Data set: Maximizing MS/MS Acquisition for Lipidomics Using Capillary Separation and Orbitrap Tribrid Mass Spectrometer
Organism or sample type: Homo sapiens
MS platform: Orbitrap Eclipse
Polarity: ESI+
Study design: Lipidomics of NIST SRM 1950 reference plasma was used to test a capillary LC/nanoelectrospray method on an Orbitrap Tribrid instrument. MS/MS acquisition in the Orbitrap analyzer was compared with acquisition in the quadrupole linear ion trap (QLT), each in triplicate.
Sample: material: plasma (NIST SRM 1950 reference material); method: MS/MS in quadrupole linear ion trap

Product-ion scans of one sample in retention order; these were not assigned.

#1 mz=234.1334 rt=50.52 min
<peak_mz>57.0471 68.9600 81.0231 83.1140 95.0671 101.0690 104.9680 109.0641 112.0110 118.0090 119.0350 122.9570 137.1160 147.1490 161.1991 163.0701 173.9931 175.0120 179.0700 189.2161 193.0911 217.1680 218.1811 219.0651</peak_mz>
<int>0.98 0.03 0.03 0.02 0.07 0.04 0.04 0.05 0.03 0.06 0.03 0.08 0.03 0.05 0.03 0.03 0.04 0.03 1.00 0.02 0.02 0.05 0.03 0.03</int>

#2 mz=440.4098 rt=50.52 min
<peak_mz>56.9140 58.9240 71.0511 84.9640 87.0811 89.0220 95.1270 101.0960 102.0841 109.0400 115.1161 122.1151 133.0800 177.1951 184.0550 225.0690 327.9300 338.4090 340.3350 345.2250 345.9081 349.0490 354.7360 355.2660 356.3020 356.9011 357.7101 370.2900 370.9590 372.9150 376.3260 383.8660 384.2440 399.1070 422.0350 422.4430</peak_mz>
<int>0.15 0.60 0.39 0.18 0.35 0.40 0.26 0.52 0.40 0.17 0.25 0.16 0.44 0.19 0.16 0.19 0.43 0.17 0.35 0.21 0.19 0.18 0.14 0.14 0.19 0.30 0.27 0.19 1.00 0.16 0.14 0.21 0.38 0.59 0.68 0.20</int>

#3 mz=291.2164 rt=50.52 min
<peak_mz>56.9181 66.9471 69.0460 70.9820 81.0680 83.0420 85.0680 89.0770 95.0880 97.0900 100.9790 105.1181 110.9690 113.0720 120.9780 123.0230 134.8370 135.1440 137.1320 149.1940 151.0840 153.0720 158.7990 162.9751 175.1130 177.0310 179.0621 197.0630 203.1541 207.1440 212.9091 245.0980 246.9381 248.9540 263.0291 273.1000</peak_mz>
<int>0.27 0.04 0.04 0.10 0.08 0.08 0.04 0.07 0.05 0.09 0.04 0.24 0.03 0.03 1.00 0.06 0.04 0.03 0.08 0.06 0.05 0.07 0.03 0.04 0.05 0.06 0.07 0.36 0.05 0.06 0.04 0.04 0.03 0.02 0.05 0.10</int>

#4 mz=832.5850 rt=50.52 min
<peak_mz>86.0040 93.0720 102.0541 146.8850 151.0330 184.0831 185.0820 205.8490 221.0181 239.1270 298.9580 310.9080 324.2390 341.0640 344.8840 347.2401 349.7371 355.0701 358.9831 359.4400 400.9720 424.4710 427.0800 429.3881 457.1601 476.5260 502.1171 506.9220 554.8610 572.4041 594.9771 627.6510 649.5580 650.0010 652.6470 773.5530</peak_mz>
<int>0.09 0.05 0.04 0.10 0.04 1.00 0.05 0.05 0.05 0.10 0.15 0.05 0.05 0.05 0.05 0.05 0.03 0.39 0.13 0.05 0.06 0.03 0.05 0.05 0.08 0.03 0.04 0.04 0.04 0.07 0.03 0.07 0.56 0.06 0.09 0.20</int>

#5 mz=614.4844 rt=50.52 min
<peak_mz>68.9421 73.0011 87.9511 102.0830 132.9771 148.9240 165.1221 213.1830 245.9970 264.2261 334.6520 340.7531 341.1850 354.6950 357.1750 371.1700 382.6601 383.0170 397.8271 413.8201 415.1150 422.4410 424.6880 425.0520 439.7670 454.8820 466.8530 508.7180 524.0460 534.1430 550.9321 579.2841 579.6540 596.4241 597.7640 614.4841</peak_mz>
<int>0.23 0.16 0.17 0.92 0.45 0.14 0.20 0.14 0.12 0.54 0.19 0.11 0.13 0.29 0.18 0.12 0.87 0.47 0.31 0.17 0.22 0.16 0.50 0.29 0.21 0.20 1.00 0.26 0.13 0.12 0.20 0.24 0.34 0.34 0.12 0.45</int>

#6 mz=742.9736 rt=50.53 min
<peak_mz>95.0080 183.9571 281.0920 382.8741 383.7720 384.2021 398.7120 411.8790 427.0490 440.7320 453.7280 454.0900 454.5500 467.9120 468.7510 482.9330 483.5800 494.7931 495.8181 506.9541 510.9360 519.7840 524.9191 528.8930 536.8541 537.9941 538.6470 556.4871 563.8121 570.3181 577.8290 618.9600 619.3940 619.8860 700.8410 701.2241</peak_mz>
<int>0.08 0.25 0.07 0.24 0.08 0.08 0.11 0.37 0.28 0.07 0.20 0.12 0.09 0.25 0.21 0.09 0.07 0.11 0.48 0.13 0.75 0.07 0.28 0.12 0.11 1.00 0.09 0.10 0.07 0.07 0.31 0.12 0.16 0.74 0.09 0.15</int>

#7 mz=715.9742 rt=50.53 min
<peak_mz>356.7050 371.7930 384.8390 398.7440 399.6810 400.0340 400.9120 413.7960 426.6970 427.1050 441.7090 467.8820 468.9231 472.7260 482.7110 483.8351 484.5860 493.8101 495.6620 496.7510 510.9670 511.4951 514.9240 521.8571 523.8481 526.8821 536.8460 537.9740 542.5020 543.0130 543.4261 550.9120 563.8710 578.8850 592.0601 606.0300</peak_mz>
<int>0.26 0.08 0.78 0.12 0.16 0.10 0.18 0.09 0.55 0.26 0.33 0.19 0.70 0.08 0.08 0.56 0.10 0.09 0.11 0.14 1.00 0.10 0.49 0.27 0.09 0.07 0.10 0.10 0.08 0.26 0.10 0.08 0.20 0.60 0.13 0.53</int>

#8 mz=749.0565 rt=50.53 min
<peak_mz>82.9990 88.0290 102.1091 111.0770 141.0690 184.0250 243.1510 323.9010 338.7200 341.2000 354.9770 370.1840 417.4241 422.9980 438.8370 441.2100 444.6630 453.9450 468.9800 483.9120 515.1260 527.0771 529.8030 543.9091 550.8270 554.0330 563.2780 594.1080 605.4880 608.0050 614.4020 619.5950 624.5511 658.1470 685.1060 685.8381</peak_mz>
<int>0.08 1.00 0.32 0.05 0.05 0.03 0.03 0.03 0.03 0.03 0.03 0.03 0.03 0.03 0.05 0.07 0.04 0.06 0.04 0.06 0.03 0.05 0.16 0.06 0.06 0.03 0.03 0.03 0.08 0.03 0.05 0.03 0.03 0.05 0.04 0.04</int>

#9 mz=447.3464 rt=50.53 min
<peak_mz>56.9510 57.9870 71.0311 72.9030 73.9530 84.0690 84.9631 88.9910 125.1450 141.9170 148.9750 149.9660 151.9970 155.0450 167.0170 199.1230 215.9250 224.1080 228.1760 260.1320 281.7591 284.8390 295.8941 329.0420 343.2670 343.9960 345.0000 359.0410 360.0130 361.0150 361.9680 362.7910 379.6630 393.2690 415.3380 430.2681</peak_mz>
<int>0.35 0.05 0.30 0.18 0.09 0.05 0.29 0.06 0.05 0.08 0.90 0.35 0.07 0.05 0.15 0.05 0.06 0.12 0.09 0.06 0.06 0.07 0.06 0.05 0.06 0.16 0.15 0.09 0.12 0.17 1.00 0.08 0.06 0.11 0.06 0.09</int>

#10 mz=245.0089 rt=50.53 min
<peak_mz>54.9541 55.9230 56.9140 69.0060 71.0260 72.9611 84.0921 84.9601 95.1140 96.9380 99.0550 101.1051 108.9830 115.1310 118.9980 125.0041 132.8780 134.8550 141.9870 143.0770 144.9520 146.9440 149.0390 156.8821 160.9830 163.0040 171.1691 174.9580 182.9740 185.1081 189.0090 199.1261 201.0591 202.9881 217.1520 227.1580</peak_mz>
<int>0.68 0.33 0.34 0.17 0.18 0.23 0.25 0.16 0.25 0.16 1.00 0.24 0.21 0.21 0.85 0.18 0.12 0.22 0.21 0.24 0.47 0.19 0.34 0.24 0.41 0.35 0.22 0.14 0.40 0.23 0.43 0.29 0.12 0.28 0.15 0.71</int>

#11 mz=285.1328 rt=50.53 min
<peak_mz>54.9661 57.0011 62.9540 69.0120 71.0770 81.0140 83.0731 83.9990 85.0370 87.9631 89.0691 95.1020 97.0690 99.0251 105.0751 109.1180 111.0280 123.0001 125.0590 141.9800 143.1170 143.9770 159.0540 161.0450 162.9460 187.0311 197.0840 213.2500 223.1381 225.0450 239.1861 243.0771 257.2010 267.1081 268.9930 270.8300</peak_mz>
<int>0.36 0.63 0.26 0.27 0.20 0.10 0.23 0.13 0.27 0.33 0.18 0.16 0.09 0.50 0.12 0.19 0.13 0.11 0.08 0.37 0.32 0.31 0.11 0.30 0.12 0.10 0.16 0.09 0.09 0.13 0.11 0.20 0.11 0.14 1.00 0.22</int>

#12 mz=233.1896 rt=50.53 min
<peak_mz>54.9641 56.9961 58.9660 68.9700 71.0870 91.1261 93.1071 95.0780 105.0410 107.0880 109.0291 117.0631 119.1070 121.0050 123.1331 125.9800 129.1281 133.0720 135.0280 141.0641 145.0720 147.0740 149.1010 151.0470 158.9770 162.8921 173.0590 174.9771 176.9980 177.9790 187.0361 189.0611 191.0090 205.0430 215.1360 217.9880</peak_mz>
<int>0.11 1.00 0.42 0.30 0.15 0.11 0.25 0.45 0.36 0.15 0.21 0.09 0.18 0.55 0.09 0.12 0.10 0.12 0.42 0.07 0.22 0.20 0.19 0.12 0.31 0.18 0.32 0.21 0.40 0.21 0.27 0.19 0.25 0.15 0.50 0.10</int>

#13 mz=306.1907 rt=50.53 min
<peak_mz>57.0300 57.9230 69.0740 71.0180 73.0870 88.0991 94.9310 99.0430 102.0701 106.9640 113.0960 115.0790 122.1461 124.1380 135.9440 143.0021 145.0730 150.8961 161.0700 165.0650 171.1520 173.9420 186.0050 205.0380 208.0600 218.1591 221.1081 222.1550 227.1461 236.2031 246.1681 252.2221 260.0300 264.1920 288.1541 289.2130</peak_mz>
<int>0.14 0.04 0.08 0.08 0.21 1.00 0.08 0.74 0.08 0.05 0.13 0.04 0.04 0.04 0.04 0.11 0.04 0.08 0.04 0.06 0.03 0.07 0.04 0.04 0.05 0.04 0.04 0.04 0.06 0.05 0.06 0.03 0.06 0.07 0.12 0.10</int>

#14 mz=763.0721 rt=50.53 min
<peak_mz>68.9910 88.0831 102.1150 103.0280 124.9051 184.1070 225.1900 230.7800 242.2410 268.0781 284.8430 286.2740 312.6710 356.2500 384.7670 398.8181 423.1140 427.6810 456.7120 468.4620 476.3650 485.3890 516.4040 517.2570 541.0361 610.6460 615.3330 619.8331 620.7290 643.1220 685.8200 693.1830 703.3890 739.8430 745.2341 746.2921</peak_mz>
<int>0.06 0.37 1.00 0.21 0.05 0.05 0.07 0.07 0.07 0.05 0.05 0.32 0.13 0.07 0.04 0.05 0.05 0.06 0.04 0.04 0.04 0.05 0.04 0.04 0.05 0.07 0.05 0.07 0.04 0.06 0.06 0.05 0.06 0.04 0.04 0.07</int>

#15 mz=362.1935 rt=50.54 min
<peak_mz>56.9200 73.9450 85.0421 96.9960 101.9780 103.1100 117.0261 129.1310 141.0890 142.8361 144.0991 155.0750 157.1721 173.0281 186.1481 187.1340 194.1950 215.2720 217.2420 218.2100 221.9140 234.2740 245.0631 249.1340 260.2050 270.2160 277.1150 292.0161 300.9571 302.2000 306.0780 311.3870 316.2241 319.9171 334.2421 345.0280</peak_mz>
<int>0.31 0.64 0.21 0.28 0.44 0.21 0.35 0.25 0.30 0.18 0.20 0.20 0.36 0.33 0.19 0.28 0.17 0.17 0.45 0.18 0.26 0.21 0.26 0.19 0.29 0.22 0.36 0.22 0.33 0.51 0.20 0.21 0.20 0.76 1.00 0.27</int>

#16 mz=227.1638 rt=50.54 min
<peak_mz>54.9141 56.9591 67.0610 68.9910 70.9550 72.9581 83.1050 95.0750 97.0360 100.0540 107.0191 109.0840 120.0930 121.1060 153.0820 171.0660 208.9780</peak_mz>
<int>1.00 0.06 0.02 0.05 0.02 0.17 0.47 0.03 0.03 0.04 0.03 0.03 0.02 0.04 0.02 0.03 0.04</int>

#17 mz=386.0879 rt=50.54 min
<peak_mz>72.9810 74.0291 91.0320 92.0670 99.1000 102.0810 148.9840 149.9971 167.1170 167.9770 200.9361 221.0600 222.1110 225.0630 226.0670 226.9330 227.2460 227.9660 230.1280 239.1160 240.0430 262.8450 295.1201 296.0980 299.0810 300.1000 314.0900 326.1750 327.1020 356.9410 357.7650 359.8220 369.1331</peak_mz>
<int>0.18 0.10 0.18 0.04 0.05 0.05 0.17 0.06 0.13 0.10 0.04 0.18 0.34 0.58 0.65 0.05 0.04 0.12 0.03 0.27 0.40 0.03 0.03 0.16 0.06 0.23 0.03 0.03 0.03 0.04 1.00 0.03 0.03</int>

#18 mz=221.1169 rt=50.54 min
<peak_mz>45.9271 56.9920 59.0150 60.9631 73.0411 73.9960 75.1091 76.0900 77.9580 80.9940 86.1201 86.9950 88.0340 91.0021 92.0161 93.9840 110.1410 111.1030 112.1051 133.0580 136.0451 145.0411 148.0791 152.1901 162.1290 164.9570 166.0760 167.0050 176.1780 179.1130 180.0110 193.9750 206.8091 207.8090</peak_mz>
<int>0.02 0.03 0.03 0.04 0.95 0.60 0.04 0.03 0.02 0.03 0.02 0.11 0.07 1.00 0.65 0.03 0.03 0.02 0.02 0.02 0.02 0.03 0.09 0.04 0.12 0.03 0.07 0.02 0.03 0.03 0.10 0.05 0.03 0.03</int>

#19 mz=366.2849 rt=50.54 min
<peak_mz>56.9030 58.9290 69.0690 71.0880 83.0340 88.9591 94.9440 96.9880 99.1150 101.0690 103.0160 107.0861 109.1450 111.0741 115.1561 117.0110 133.1790 135.0511 143.0510 144.9770 157.1600 165.1450 183.9000 188.9601 204.1120 218.0630 219.2450 221.1960 285.3111 306.2321 322.4000 323.0070 331.3780 337.9700 348.2750 348.9890</peak_mz>
<int>1.00 0.45 0.14 0.16 0.31 0.56 0.22 0.15 0.16 0.99 0.30 0.20 0.43 0.15 0.22 0.14 0.22 0.18 0.13 0.23 0.18 0.15 0.13 0.22 0.20 0.14 0.19 0.15 0.18 0.22 0.14 0.13 0.32 0.14 0.14 0.16</int>

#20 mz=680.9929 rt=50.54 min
<peak_mz>221.1050 227.0201 239.0050 260.8921 298.7620 358.8330 360.8941 377.6530 386.4700 388.8330 402.1350 402.8260 403.8520 430.9140 445.4400 445.8770 456.8371 469.0590 470.8930 471.7890 472.4690 472.7940 473.1320 486.8430 487.2971 488.0190 513.6840 514.7161 515.0990 528.4901 529.9460 530.8860 548.8920 555.5240 557.0240 588.8041</peak_mz>
<int>0.09 0.11 0.08 0.10 0.07 0.18 0.07 0.12 0.07 0.47 0.12 0.14 0.09 0.23 0.22 0.08 0.07 0.07 0.10 0.23 0.26 0.29 0.08 0.10 0.08 0.16 0.07 0.17 0.14 0.11 0.23 0.07 0.08 0.06 1.00 0.10</int>

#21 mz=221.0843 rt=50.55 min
<peak_mz>44.9201 57.0020 68.9661 73.0161 74.0191 75.0000 81.1080 89.1050 91.0431 93.0130 95.0890 98.9780 107.0840 109.0860 110.9861 120.9811 123.0230 135.0901 148.9361 162.9270 176.9750 205.2060 209.0860</peak_mz>
<int>0.03 0.04 0.03 0.21 0.03 0.05 0.02 0.02 0.16 0.09 0.03 0.02 0.03 0.03 0.02 0.04 0.03 0.03 1.00 0.02 0.10 0.02 0.07</int>

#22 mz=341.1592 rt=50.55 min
<peak_mz>54.9930 67.0250 71.0350 72.9701 74.9760 83.0750 85.0450 91.0181 95.1300 99.0250 102.1000 109.1320 111.0041 117.1140 123.0110 137.1670 153.0681 164.9370 245.3041 249.1621 250.2070 267.1440 270.8690 281.1790 285.0160 299.0951 309.2140 323.1870 324.9920</peak_mz>
<int>0.12 0.03 0.14 1.00 0.06 0.04 0.11 0.98 0.07 0.88 0.05 0.08 0.03 0.02 0.04 0.05 0.04 0.02 0.03 0.04 0.04 0.02 0.02 0.03 0.03 0.03 0.03 0.02 0.46</int>

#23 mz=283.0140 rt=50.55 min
<peak_mz>88.0281 142.0361</peak_mz>
<int>0.38 1.00</int>

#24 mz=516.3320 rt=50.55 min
<peak_mz>74.0340 84.9560 90.0981 102.0670 118.9921 121.0261 123.0800 135.0230 327.2330 355.3571</peak_mz>
<int>0.03 0.03 0.03 1.00 0.14 0.02 0.03 0.04 0.06 0.06</int>

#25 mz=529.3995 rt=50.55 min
<peak_mz>88.0940 102.1240 103.1420 104.0140 184.0231 411.1430 511.1861 511.5981</peak_mz>
<int>0.04 1.00 0.23 0.20 0.28 0.02 0.03 0.04</int>

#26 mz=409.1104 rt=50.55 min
<peak_mz>56.9030 70.9070 74.0070 80.8951 101.0210 101.9770 109.1170 112.9290 121.0120 124.0801 136.9340 159.1031 197.0670 202.0160 228.8580 229.2911 232.0510 247.2361 270.9260 285.1951 288.2271 289.0290 305.2271 325.2100 338.9271 348.8810 353.0230 353.3940 354.9710 355.7731 356.8120 380.2340 380.6770 381.1060 391.3560 391.9940</peak_mz>
<int>0.07 0.05 0.06 0.04 0.10 0.07 0.10 0.04 0.08 0.04 0.04 0.08 0.06 0.06 1.00 0.08 0.06 0.07 0.74 0.08 0.05 0.08 0.04 0.05 0.05 0.06 0.07 0.04 0.06 0.06 0.06 0.05 0.06 0.10 0.06 0.05</int>

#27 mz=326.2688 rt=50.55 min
<peak_mz>44.9660 56.9200 58.9341 62.0771 67.0720 69.0620 71.0361 83.1010 85.0461 88.1020 89.0470 95.1000 102.1210 120.9981 165.1311 179.1071 182.9200 183.8151 207.0560 225.9270 241.9140 284.1111</peak_mz>
<int>0.03 0.09 0.37 0.03 0.04 0.02 0.14 0.05 0.05 0.11 0.06 0.05 0.02 0.11 0.03 0.02 0.10 0.02 0.03 0.02 1.00 0.10</int>

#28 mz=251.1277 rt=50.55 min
<peak_mz>56.9481 58.9411 68.9571 93.0521 95.0240 98.9960 104.9760 117.0661 120.0740 121.0791 123.0281 148.9801 153.0350 162.9990 169.0271 175.0411 177.0811 190.9201 204.9170 205.2380 233.0251</peak_mz>
<int>0.16 1.00 0.03 0.02 0.10 0.20 0.03 0.03 0.09 0.04 0.04 0.21 0.06 0.03 0.02 0.03 0.03 0.03 0.02 0.02 0.11</int>

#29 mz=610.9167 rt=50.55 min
<peak_mz>91.0710 220.8350 222.8560 226.0831 227.2030 239.0021 240.0100 280.8530 284.8410 285.1600 286.0511 298.9760 300.3600 355.0261 356.0540 356.8690 365.8981 399.8140 401.7890 402.4761 415.1180 416.6500 426.8020 427.1371 435.7491 456.9980 462.8220 463.3950 468.9960 483.9940 484.6690 490.1030 505.3151 510.7730 511.2330 575.3071</peak_mz>
<int>0.10 0.08 0.06 0.07 0.07 0.30 0.06 0.09 0.13 0.11 0.15 0.10 0.12 1.00 0.91 0.06 0.05 0.12 0.13 0.05 0.05 0.06 0.16 0.13 0.07 0.08 0.12 0.06 0.24 0.05 0.07 0.08 0.06 0.12 0.05 0.05</int>

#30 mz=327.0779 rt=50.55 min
<peak_mz>56.8910 67.0631 72.9250 91.0220 98.9100 152.0751 153.0451 153.8940 163.9670 221.0170 225.0680 226.9870 228.7810 230.1631 233.8871 239.0370 243.9230 251.8100 268.9081</peak_mz>
<int>0.07 0.03 0.11 0.08 0.13 0.02 0.04 0.04 0.02 0.59 0.45 0.03 0.03 0.03 0.05 1.00 0.05 0.02 0.02</int>
